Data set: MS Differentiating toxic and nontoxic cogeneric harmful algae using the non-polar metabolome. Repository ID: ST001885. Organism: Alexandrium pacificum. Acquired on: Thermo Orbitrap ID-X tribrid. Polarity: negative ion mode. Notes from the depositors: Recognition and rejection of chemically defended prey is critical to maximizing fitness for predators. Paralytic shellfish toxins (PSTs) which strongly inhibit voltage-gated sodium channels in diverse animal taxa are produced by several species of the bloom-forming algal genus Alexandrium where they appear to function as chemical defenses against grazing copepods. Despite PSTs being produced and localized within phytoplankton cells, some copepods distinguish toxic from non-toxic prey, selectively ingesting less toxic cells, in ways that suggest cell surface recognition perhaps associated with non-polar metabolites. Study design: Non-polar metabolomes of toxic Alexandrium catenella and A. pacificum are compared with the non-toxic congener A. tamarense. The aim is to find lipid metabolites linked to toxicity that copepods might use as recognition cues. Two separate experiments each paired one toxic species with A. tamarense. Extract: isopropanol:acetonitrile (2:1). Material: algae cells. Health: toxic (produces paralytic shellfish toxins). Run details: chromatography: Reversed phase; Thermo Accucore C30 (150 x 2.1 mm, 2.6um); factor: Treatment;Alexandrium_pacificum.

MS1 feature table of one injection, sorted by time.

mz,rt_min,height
1010.854,3.42,8.4e5
861.585,3.42,6.0e5
467.411,3.42,5.9e5
878.600,3.42,5.5e5
1283.701,3.42,5.4e5
533.389,3.42,2.3e5
635.489,3.42,1.8e5
521.422,3.42,1.8e5
971.554,3.42,1.5e5
744.482,3.43,6.3e5
664.516,3.43,5.5e5
627.484,3.43,5.1e5
525.454,3.43,2.3e5
583.413,3.43,2.1e5
577.483,3.43,2.0e5
833.809,3.43,1.5e5
602.446,3.44,7.1e5
621.546,3.44,5.8e5
743.487,3.44,5.3e5
818.579,3.44,5.2e5
680.430,3.44,5.0e5
509.495,3.44,4.2e5
903.886,3.44,3.1e5
693.604,3.44,2.9e5
933.502,3.44,2.7e5
672.488,3.44,1.9e5
1079.287,3.44,1.9e5
792.526,3.44,1.9e5
197.808,3.44,1.6e5
842.564,3.44,1.5e5
579.535,3.45,7.4e5
437.400,3.45,3.3e5
593.478,3.45,1.9e5
677.500,3.45,1.9e5
634.424,3.45,1.7e5
567.535,3.45,1.6e5
231.932,3.45,1.5e5
493.427,3.46,7.6e5
628.461,3.46,6.2e5
697.449,3.46,5.5e5
869.542,3.46,5.2e5
609.546,3.46,4.8e5
635.562,3.46,4.7e5
813.516,3.46,4.5e5
499.380,3.46,3.1e5
769.562,3.46,2.6e5
1161.892,3.46,1.9e5
650.581,3.46,1.5e5
1632.005,3.46,5.5e5
653.442,3.46,3.2e5
771.483,3.46,2.6e5
649.577,3.46,2.1e5
686.500,3.47,4.9e5
1001.550,3.47,3.1e5
611.293,3.47,2.9e5
647.452,3.47,2.6e5
1618.055,3.47,2.3e5
595.494,3.48,2.4e5
1614.029,3.48,2.0e5
1309.886,3.48,1.8e5
771.545,3.48,1.8e5
833.471,3.49,9.2e5
769.484,3.49,8.1e5
650.500,3.49,2.8e5
759.491,3.49,2.0e5
730.475,3.50,9.1e5
721.449,3.50,7.0e5
673.468,3.50,6.0e5
682.526,3.50,4.0e5
1600.046,3.50,3.3e5
1145.683,3.50,2.8e5
720.453,3.50,2.0e5
1553.956,3.50,1.9e5
865.409,3.50,1.9e5
785.492,3.50,1.6e5
805.503,3.50,1.6e5
713.485,3.50,1.6e5
652.515,3.50,1.6e5
640.461,3.51,5.0e5
849.585,3.51,4.8e5
651.557,3.51,2.6e5
1237.778,3.51,2.0e5
1632.071,3.51,1.7e5
813.481,3.51,1.7e5
1437.981,3.51,1.7e5
637.308,3.51,1.6e5
598.468,3.51,1.5e5
705.471,3.52,8.3e5
1366.976,3.52,5.5e5
809.509,3.52,1.9e5
225.008,3.52,1.4e5
877.580,3.53,4.7e5
1386.980,3.53,2.4e5
734.483,3.55,4.8e5
1625.101,3.55,3.9e5
620.489,3.55,3.3e5
794.542,3.55,2.7e5
1764.234,3.57,3.6e5
1981.264,3.57,1.7e5
869.543,3.58,5.0e5
